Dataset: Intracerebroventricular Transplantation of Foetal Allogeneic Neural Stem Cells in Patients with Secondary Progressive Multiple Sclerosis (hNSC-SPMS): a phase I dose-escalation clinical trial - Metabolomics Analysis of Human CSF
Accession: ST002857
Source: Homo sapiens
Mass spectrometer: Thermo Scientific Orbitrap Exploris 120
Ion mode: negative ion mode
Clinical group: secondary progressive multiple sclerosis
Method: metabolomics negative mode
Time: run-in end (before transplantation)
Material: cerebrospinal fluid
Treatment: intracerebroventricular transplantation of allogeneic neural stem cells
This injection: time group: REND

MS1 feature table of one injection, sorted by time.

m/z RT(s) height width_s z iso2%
313.2021 129 2.6e5 2 - -
426.3589 129 1.7e5 4 - -
87.0088 129 1.6e5 2 - -
463.1131 129 1.5e5 6 - -
222.0773 129 1.2e5 1 - -
153.8686 129 1.0e5 6 - -
467.2322 129 2.9e5 2 - -
405.2677 129 1.5e5 6 - -
275.0363 129 9.9e5 1 - -
409.1902 129 4.3e5 1 - -
125.8998 129 2.2e5 3 - -
143.1078 129 1.3e5 6 - -
303.0746 130 1.1e6 1 - -
449.0977 130 9.0e5 1 - -
126.9647 130 7.3e5 35 - -
207.1390 130 7.2e5 1 - -
495.2998 130 4.2e5 1 - -
277.0334 130 4.0e5 1 - -
168.0197 130 3.6e5 2 - -
521.1370 130 3.3e5 4 - -
195.0150 130 3.0e5 1 - -
455.2141 130 2.9e5 1 - -
311.1172 130 2.5e5 4 - -
802.5599 130 2.2e5 4 - -
797.1260 130 1.7e5 3 - -
795.5503 130 1.6e5 3 - -
798.1272 130 1.4e5 4 - -
421.2992 130 1.3e5 6 - -
667.1408 130 1.2e5 4 - -
820.5997 130 4.1e5 3 1 -
685.1513 130 3.9e5 3 - -
745.1181 130 3.1e5 5 1 54
847.6245 130 2.8e5 2 - -
469.2829 130 2.8e5 6 - -
256.2363 130 2.7e5 7 - -
799.1236 130 2.5e5 2 - -
169.0170 130 2.4e5 2 - -
820.5627 130 2.0e5 7 - -
445.0846 130 1.9e5 6 - -
723.1258 130 1.7e5 2 - -
